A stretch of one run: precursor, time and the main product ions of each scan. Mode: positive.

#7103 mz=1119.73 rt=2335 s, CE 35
{"masses": [1031.55, 1038.39, 1059.30, 497.29, 1073.48, 511.20],
 "heights": [100, 85, 85, 82, 82, 53]}

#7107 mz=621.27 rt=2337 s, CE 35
{"masses": [561.28, 593.27, 589.22, 562.25, 533.25],
 "heights": [100, 28, 10, 7, 6]}

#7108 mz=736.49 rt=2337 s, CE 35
{"masses": [595.33],
 "heights": [100]}

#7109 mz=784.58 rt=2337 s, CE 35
{"masses": [643.40, 522.28, 724.32, 548.00, 502.47, 553.34, 769.57, 766.16, 520.24, 640.59],
 "heights": [100, 49, 39, 38, 36, 29, 27, 26, 25, 21]}

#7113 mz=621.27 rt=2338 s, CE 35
{"masses": [561.23, 593.22, 589.21, 533.26, 562.26],
 "heights": [100, 30, 9, 5, 5]}

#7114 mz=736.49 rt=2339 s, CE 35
{"masses": [595.35],
 "heights": [100]}

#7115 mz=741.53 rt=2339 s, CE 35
{"masses": [600.42, 599.62],
 "heights": [100, 17]}

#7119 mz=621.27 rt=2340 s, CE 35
{"masses": [561.26, 593.25, 589.22, 562.32, 533.27],
 "heights": [100, 29, 11, 7, 5]}

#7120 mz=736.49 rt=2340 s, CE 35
{"masses": [595.34],
 "heights": [100]}

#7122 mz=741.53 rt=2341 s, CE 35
{"masses": [600.53, 599.75],
 "heights": [100, 19]}

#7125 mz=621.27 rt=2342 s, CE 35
{"masses": [561.25, 593.26, 589.23, 562.27, 533.23],
 "heights": [100, 27, 9, 7, 5]}

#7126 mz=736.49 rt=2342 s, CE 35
{"masses": [595.34],
 "heights": [100]}

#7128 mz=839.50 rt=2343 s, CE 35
{"masses": [613.52, 821.40, 595.29, 521.55, 729.28, 539.40, 803.38, 709.13, 785.58],
 "heights": [100, 20, 16, 6, 5, 4, 4, 3, 3]}

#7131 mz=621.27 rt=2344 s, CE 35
{"masses": [561.25, 593.29, 589.23, 562.22, 533.24],
 "heights": [100, 27, 11, 7, 5]}

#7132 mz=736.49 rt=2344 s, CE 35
{"masses": [595.33],
 "heights": [100]}

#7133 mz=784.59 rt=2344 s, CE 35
{"masses": [643.42, 553.39, 636.14, 608.29, 760.96, 504.42, 715.79, 501.33, 630.20, 589.51],
 "heights": [100, 97, 30, 29, 28, 26, 19, 18, 18, 16]}

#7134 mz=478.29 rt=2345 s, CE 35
{"masses": [337.26, 460.14],
 "heights": [100, 3]}

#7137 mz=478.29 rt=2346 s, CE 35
{"masses": [337.25, 460.16],
 "heights": [100, 3]}

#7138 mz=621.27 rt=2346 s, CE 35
{"masses": [561.24, 593.24, 589.22, 562.26, 533.24],
 "heights": [100, 28, 10, 6, 5]}

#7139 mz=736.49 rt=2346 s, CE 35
{"masses": [595.43],
 "heights": [100]}

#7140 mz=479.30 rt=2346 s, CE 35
{"masses": [338.28, 337.50, 461.24],
 "heights": [100, 24, 5]}

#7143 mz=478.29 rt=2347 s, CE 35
{"masses": [337.28, 460.20],
 "heights": [100, 3]}

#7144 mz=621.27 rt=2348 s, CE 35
{"masses": [561.25, 593.24, 589.24, 562.25, 533.21],
 "heights": [100, 30, 9, 6, 5]}

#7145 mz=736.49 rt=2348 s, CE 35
{"masses": [595.32],
 "heights": [100]}

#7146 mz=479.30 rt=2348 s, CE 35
{"masses": [338.25, 337.42, 461.20],
 "heights": [100, 17, 3]}

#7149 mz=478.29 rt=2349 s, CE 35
{"masses": [337.24, 460.12],
 "heights": [100, 3]}

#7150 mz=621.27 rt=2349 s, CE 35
{"masses": [561.27, 593.20, 589.22, 562.27, 533.26],
 "heights": [100, 29, 10, 7, 5]}

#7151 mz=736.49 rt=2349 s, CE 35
{"masses": [595.31],
 "heights": [100]}

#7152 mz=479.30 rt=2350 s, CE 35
{"masses": [338.30, 337.55, 461.25],
 "heights": [100, 26, 4]}

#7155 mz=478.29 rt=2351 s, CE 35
{"masses": [337.25, 460.20],
 "heights": [100, 3]}

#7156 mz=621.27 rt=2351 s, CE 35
{"masses": [561.26, 593.23, 589.27, 562.35, 533.27, 594.25],
 "heights": [100, 30, 11, 6, 5, 3]}

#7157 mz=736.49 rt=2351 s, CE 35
{"masses": [595.38],
 "heights": [100]}

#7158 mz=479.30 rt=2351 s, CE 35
{"masses": [338.26, 337.39, 461.18],
 "heights": [100, 18, 4]}

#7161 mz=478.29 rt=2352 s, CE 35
{"masses": [337.22],
 "heights": [100]}

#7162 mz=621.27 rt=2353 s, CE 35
{"masses": [561.24, 593.25, 589.22, 562.25, 533.34],
 "heights": [100, 27, 10, 7, 5]}

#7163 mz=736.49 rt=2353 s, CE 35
{"masses": [595.36],
 "heights": [100]}

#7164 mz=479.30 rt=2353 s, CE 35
{"masses": [338.27, 337.49, 461.12],
 "heights": [100, 22, 3]}

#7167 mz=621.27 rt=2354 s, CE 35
{"masses": [561.27, 593.22, 589.19, 562.26, 533.27],
 "heights": [100, 28, 9, 8, 5]}

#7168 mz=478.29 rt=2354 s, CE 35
{"masses": [337.28, 460.17],
 "heights": [100, 3]}

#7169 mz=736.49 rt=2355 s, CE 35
{"masses": [595.43],
 "heights": [100]}

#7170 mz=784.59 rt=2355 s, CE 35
{"masses": [643.31, 622.38, 724.57, 599.46, 766.60, 387.32, 500.29, 522.31, 502.37, 722.71],
 "heights": [100, 59, 37, 25, 24, 19, 18, 17, 13, 12]}

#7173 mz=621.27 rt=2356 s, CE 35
{"masses": [561.23, 593.25, 589.19, 562.20, 533.25],
 "heights": [100, 29, 10, 5, 4]}

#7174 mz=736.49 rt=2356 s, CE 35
{"masses": [595.36],
 "heights": [100]}

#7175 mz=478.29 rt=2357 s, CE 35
{"masses": [337.27, 460.22],
 "heights": [100, 4]}

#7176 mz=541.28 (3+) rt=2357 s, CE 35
{"masses": [736.53, 491.28, 509.69, 737.38, 525.63, 679.83, 497.69, 680.46],
 "heights": [100, 13, 10, 5, 5, 4, 4, 3]}

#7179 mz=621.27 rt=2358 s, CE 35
{"masses": [561.24, 593.25, 589.22, 562.35, 533.33],
 "heights": [100, 29, 10, 7, 4]}

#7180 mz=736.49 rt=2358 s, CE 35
{"masses": [595.34],
 "heights": [100]}

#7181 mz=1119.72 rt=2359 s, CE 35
{"masses": [1012.90, 469.32, 745.24, 632.14, 485.10, 701.43, 1067.08, 333.36],
 "heights": [100, 78, 70, 70, 55, 53, 40, 39]}

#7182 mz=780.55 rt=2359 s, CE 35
{"masses": [721.30, 597.42, 697.58, 639.34, 500.06, 762.07, 644.41, 651.91, 462.67, 455.10],
 "heights": [100, 30, 11, 8, 7, 7, 6, 6, 5, 4]}

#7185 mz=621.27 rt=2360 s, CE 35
{"masses": [561.25, 593.23, 589.23, 562.25, 533.23],
 "heights": [100, 27, 9, 6, 5]}

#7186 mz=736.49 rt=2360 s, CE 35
{"masses": [595.34],
 "heights": [100]}

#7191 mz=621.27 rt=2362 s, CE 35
{"masses": [561.22, 593.23, 589.24, 562.25, 533.31],
 "heights": [100, 26, 9, 9, 4]}

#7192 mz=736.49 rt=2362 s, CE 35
{"masses": [595.33],
 "heights": [100]}

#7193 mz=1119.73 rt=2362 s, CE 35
{"masses": [1099.10, 989.30, 1000.92, 1068.09, 1079.25, 1001.61, 875.60, 957.13, 1091.91, 660.03],
 "heights": [100, 96, 92, 87, 78, 43, 34, 32, 22, 18]}

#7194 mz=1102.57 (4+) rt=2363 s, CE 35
{"masses": [666.29, 665.17, 1084.47, 1044.35, 648.37, 647.24, 486.26, 485.28, 971.43, 608.37],
 "heights": [100, 62, 44, 42, 35, 34, 30, 16, 13, 11]}

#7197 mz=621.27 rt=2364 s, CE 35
{"masses": [561.19, 593.27, 589.16, 562.26, 533.27],
 "heights": [100, 28, 11, 8, 5]}

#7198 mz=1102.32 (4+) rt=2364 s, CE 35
{"masses": [665.20, 666.30, 1084.81, 648.31, 647.33, 485.34, 486.24, 608.38, 893.25, 892.23],
 "heights": [100, 96, 50, 36, 34, 25, 22, 21, 18, 13]}

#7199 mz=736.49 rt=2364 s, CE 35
{"masses": [595.33],
 "heights": [100]}

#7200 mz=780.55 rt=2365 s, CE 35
{"masses": [721.31, 597.48, 639.42, 734.09, 554.07, 500.39, 651.20, 456.37, 502.36, 640.04],
 "heights": [100, 27, 13, 12, 9, 8, 8, 7, 7, 7]}

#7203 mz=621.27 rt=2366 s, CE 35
{"masses": [561.23, 593.24, 589.22, 533.25, 562.19],
 "heights": [100, 29, 9, 4, 4]}

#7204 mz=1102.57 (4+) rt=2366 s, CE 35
{"masses": [666.25, 1084.56, 648.20, 665.31, 485.41, 1044.24, 989.57, 608.21, 486.30, 598.76],
 "heights": [100, 64, 57, 56, 41, 23, 22, 19, 15, 14]}

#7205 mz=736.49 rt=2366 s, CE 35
{"masses": [595.31],
 "heights": [100]}

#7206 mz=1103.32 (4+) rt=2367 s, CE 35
{"masses": [666.33, 665.29, 1084.47, 1044.33, 648.27, 486.27, 485.35, 892.10, 339.10, 893.26],
 "heights": [100, 61, 37, 27, 21, 16, 15, 15, 14, 12]}

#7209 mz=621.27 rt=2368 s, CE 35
{"masses": [561.21, 593.22, 589.27, 562.19, 533.26],
 "heights": [100, 27, 9, 6, 6]}

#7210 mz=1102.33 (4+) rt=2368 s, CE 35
{"masses": [666.27, 1084.47, 665.31, 647.30, 1044.62, 648.37, 486.37, 971.32, 892.44, 633.26],
 "heights": [100, 95, 73, 33, 31, 29, 22, 20, 19, 14]}

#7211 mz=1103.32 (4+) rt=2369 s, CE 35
{"masses": [666.32, 665.28, 1084.50, 1044.60, 485.29, 648.36, 486.15, 647.45, 608.22, 487.29],
 "heights": [100, 62, 46, 20, 20, 20, 17, 17, 11, 11]}

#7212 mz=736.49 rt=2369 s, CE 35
{"masses": [595.36],
 "heights": [100]}

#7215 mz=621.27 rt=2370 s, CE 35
{"masses": [561.28, 593.23, 589.21, 562.22, 533.27],
 "heights": [100, 28, 10, 7, 4]}

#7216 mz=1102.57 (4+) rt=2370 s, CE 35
{"masses": [666.20, 665.30, 1084.46, 1044.37, 647.22, 648.23, 486.26, 892.41, 485.28, 893.47],
 "heights": [100, 76, 43, 36, 26, 21, 15, 15, 13, 13]}

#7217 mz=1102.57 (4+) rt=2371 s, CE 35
{"masses": [1084.60, 665.25, 666.39, 486.13, 647.19, 648.28, 1083.60, 485.27, 1044.47, 339.46],
 "heights": [100, 97, 92, 50, 40, 38, 30, 25, 21, 19]}

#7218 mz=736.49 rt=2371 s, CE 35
{"masses": [595.34],
 "heights": [100]}

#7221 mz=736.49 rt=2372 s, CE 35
{"masses": [595.34],
 "heights": [100]}

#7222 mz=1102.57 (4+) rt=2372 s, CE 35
{"masses": [666.28, 665.24, 1084.47, 648.19, 486.38, 647.31, 607.16, 1044.00, 485.31, 893.35],
 "heights": [100, 71, 41, 22, 20, 18, 15, 14, 13, 11]}

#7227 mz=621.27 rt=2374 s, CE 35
{"masses": [561.24, 593.23, 589.36, 562.30, 533.23],
 "heights": [100, 30, 8, 7, 5]}

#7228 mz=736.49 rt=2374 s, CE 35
{"masses": [595.40],
 "heights": [100]}

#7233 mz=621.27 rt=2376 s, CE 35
{"masses": [561.24, 593.21, 589.23, 562.36, 533.22],
 "heights": [100, 29, 9, 7, 4]}

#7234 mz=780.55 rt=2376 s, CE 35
{"masses": [721.47, 597.34, 720.84, 500.31, 502.44, 595.50, 697.28, 526.30, 724.78, 455.23],
 "heights": [100, 52, 16, 14, 12, 11, 10, 10, 8, 7]}

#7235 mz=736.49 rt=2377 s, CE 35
{"masses": [595.33],
 "heights": [100]}

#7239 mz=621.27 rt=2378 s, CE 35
{"masses": [561.25, 593.20, 589.21, 562.36, 533.25],
 "heights": [100, 29, 9, 5, 5]}

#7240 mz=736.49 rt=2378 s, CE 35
{"masses": [595.36],
 "heights": [100]}

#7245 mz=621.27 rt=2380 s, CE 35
{"masses": [561.25, 593.30, 589.19, 562.25, 533.23],
 "heights": [100, 28, 11, 7, 4]}

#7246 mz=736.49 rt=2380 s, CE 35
{"masses": [595.34],
 "heights": [100]}

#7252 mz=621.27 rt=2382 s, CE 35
{"masses": [561.26, 593.27, 589.21, 562.24, 533.29],
 "heights": [100, 27, 9, 6, 5]}

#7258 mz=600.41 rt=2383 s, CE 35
{"masses": [221.17, 581.35, 582.31, 391.28, 222.19, 507.32, 508.29, 392.23, 428.35, 427.35],
 "heights": [100, 52, 42, 37, 26, 26, 21, 21, 20, 16]}

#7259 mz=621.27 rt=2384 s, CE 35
{"masses": [561.28, 593.27, 589.22, 562.31, 533.23],
 "heights": [100, 29, 11, 8, 6]}

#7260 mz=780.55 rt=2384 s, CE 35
{"masses": [721.24, 597.31, 639.45, 762.67, 502.34, 500.44, 595.59, 478.36, 518.45, 424.42],
 "heights": [100, 45, 13, 11, 11, 9, 9, 6, 6, 5]}

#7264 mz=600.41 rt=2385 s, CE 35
{"masses": [221.21, 222.20, 582.44, 508.39, 392.33, 391.38, 428.31, 203.23, 420.41, 564.39],
 "heights": [100, 51, 48, 42, 28, 25, 24, 21, 14, 13]}

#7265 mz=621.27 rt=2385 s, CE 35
{"masses": [561.27, 593.22, 589.21, 562.21, 533.22],
 "heights": [100, 27, 10, 7, 5]}

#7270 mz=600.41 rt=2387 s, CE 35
{"masses": [221.14, 222.17, 582.37, 508.34, 392.33, 428.32, 391.29, 564.37, 420.39, 427.43],
 "heights": [100, 57, 42, 31, 26, 26, 22, 15, 13, 12]}

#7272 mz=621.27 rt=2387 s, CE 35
{"masses": [561.19, 593.27, 589.18, 562.30, 533.26],
 "heights": [100, 27, 10, 8, 4]}

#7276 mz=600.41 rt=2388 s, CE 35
{"masses": [221.19, 582.38, 391.21, 581.41, 508.38, 222.22, 392.30, 507.24, 428.32, 299.22],
 "heights": [100, 39, 36, 35, 28, 27, 24, 23, 16, 15]}

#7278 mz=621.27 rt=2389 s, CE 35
{"masses": [561.24, 593.27, 589.17, 562.26, 533.33],
 "heights": [100, 27, 9, 6, 5]}

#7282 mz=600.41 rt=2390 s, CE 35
{"masses": [221.12, 582.35, 222.14, 508.30, 392.30, 391.22, 428.31, 581.35, 427.30, 507.32],
 "heights": [100, 45, 42, 38, 32, 24, 23, 20, 16, 16]}

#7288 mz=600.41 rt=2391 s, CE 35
{"masses": [221.15, 582.35, 222.25, 508.34, 392.30, 428.25, 391.15, 507.30, 427.32, 420.44],
 "heights": [100, 59, 55, 46, 37, 28, 22, 19, 16, 15]}

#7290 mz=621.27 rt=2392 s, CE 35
{"masses": [561.25, 593.26, 589.19, 562.25, 533.27],
 "heights": [100, 30, 9, 8, 4]}

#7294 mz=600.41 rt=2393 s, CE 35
{"masses": [221.17, 222.23, 392.37, 582.45, 508.35, 428.34, 391.15, 203.22, 300.33, 420.33],
 "heights": [100, 47, 36, 35, 28, 24, 18, 15, 13, 13]}

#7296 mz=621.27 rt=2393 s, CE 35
{"masses": [561.24, 593.27, 589.22, 533.24, 562.25],
 "heights": [100, 25, 9, 5, 5]}

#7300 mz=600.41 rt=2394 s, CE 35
{"masses": [221.15, 582.37, 222.19, 392.23, 508.31, 581.53, 507.55, 391.26, 428.41, 427.44],
 "heights": [100, 55, 49, 33, 28, 26, 24, 22, 14, 13]}

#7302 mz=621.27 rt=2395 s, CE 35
{"masses": [561.20, 593.26, 589.16, 562.24, 533.28],
 "heights": [100, 28, 9, 7, 5]}

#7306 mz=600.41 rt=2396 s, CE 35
{"masses": [221.18, 582.34, 222.21, 508.43, 391.26, 392.31, 581.35, 507.26, 428.36, 427.26],
 "heights": [100, 61, 35, 33, 32, 30, 28, 24, 23, 19]}

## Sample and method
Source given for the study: Spinacia oleracea
MS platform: LTQ-FT (Thermo Fisher Scientific)
Sample: tissue: leaf; cultivar: Kurohaminstarland; organism: Spinacia oleracea
Dataset: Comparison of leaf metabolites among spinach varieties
